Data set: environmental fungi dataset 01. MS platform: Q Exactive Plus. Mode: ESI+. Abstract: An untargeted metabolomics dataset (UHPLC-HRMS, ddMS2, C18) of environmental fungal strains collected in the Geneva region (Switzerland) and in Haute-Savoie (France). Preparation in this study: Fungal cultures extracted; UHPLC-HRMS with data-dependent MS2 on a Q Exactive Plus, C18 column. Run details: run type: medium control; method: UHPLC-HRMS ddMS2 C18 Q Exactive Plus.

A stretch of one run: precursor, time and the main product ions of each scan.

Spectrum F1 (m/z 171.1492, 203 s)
53.940 31
55.055 94
69.071 44
72.045 546
78.998 14
83.086 162
88.953 16
89.072 563
93.058 12
97.008 55
120.024 12
126.956 40
129.952 11
130.008 36
144.966 34
147.965 29
148.019 77
171.149 999

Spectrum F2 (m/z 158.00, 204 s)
78.998 153
97.008 491
102.092 56
106.992 283
111.024 20
125.003 999
139.018 47
148.019 30
158.003 24

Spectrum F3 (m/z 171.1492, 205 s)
53.940 22
55.055 111
69.071 38
72.045 556
83.086 112
88.953 27
89.072 595
97.008 56
120.024 25
126.956 45
130.008 29
144.966 36
148.019 69
171.149 999

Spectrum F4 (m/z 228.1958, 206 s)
55.055 238
67.055 443
69.071 220
81.071 400
83.086 346
95.086 999
97.102 208
105.071 102
109.102 457
119.086 141
133.102 149
163.940 210
175.148 710
181.951 182
186.957 117
193.159 340
211.169 123
228.197 209

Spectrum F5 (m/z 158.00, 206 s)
78.998 156
97.008 486
102.092 40
106.992 287
125.003 999
139.018 49
148.019 36
158.003 26

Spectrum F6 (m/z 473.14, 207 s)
65.039 48
121.029 67
139.038 18
149.024 724
193.050 272
341.066 93
359.076 65
385.092 206
429.118 248
473.145 999

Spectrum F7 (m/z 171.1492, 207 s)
53.940 15
55.055 90
69.071 48
72.045 557
83.086 173
88.953 25
89.072 601
97.008 70
120.024 16
121.951 15
126.956 51
130.008 33
144.966 32
147.963 13
148.019 75
153.127 13
171.149 999

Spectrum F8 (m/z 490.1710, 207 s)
121.029 77
149.024 449
157.919 22
193.050 180
240.028 20
341.065 31
359.076 38
380.319 20
385.092 113
429.120 241
473.145 999

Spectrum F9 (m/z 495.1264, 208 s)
100.985 29
339.291 24
362.807 25
495.127 999

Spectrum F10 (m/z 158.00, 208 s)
78.998 150
97.008 480
102.092 43
106.992 274
125.003 999
139.018 41
148.019 32
158.003 26

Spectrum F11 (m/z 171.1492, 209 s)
53.940 27
55.055 85
67.090 12
69.071 48
72.045 492
83.086 127
88.953 30
89.072 550
97.008 60
97.065 12
126.956 37
130.008 29
144.966 37
147.964 11
148.019 57
171.149 999

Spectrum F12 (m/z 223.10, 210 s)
73.048 56
91.058 75
121.029 37
149.024 999
177.055 303
191.002 26
207.032 74
209.012 234
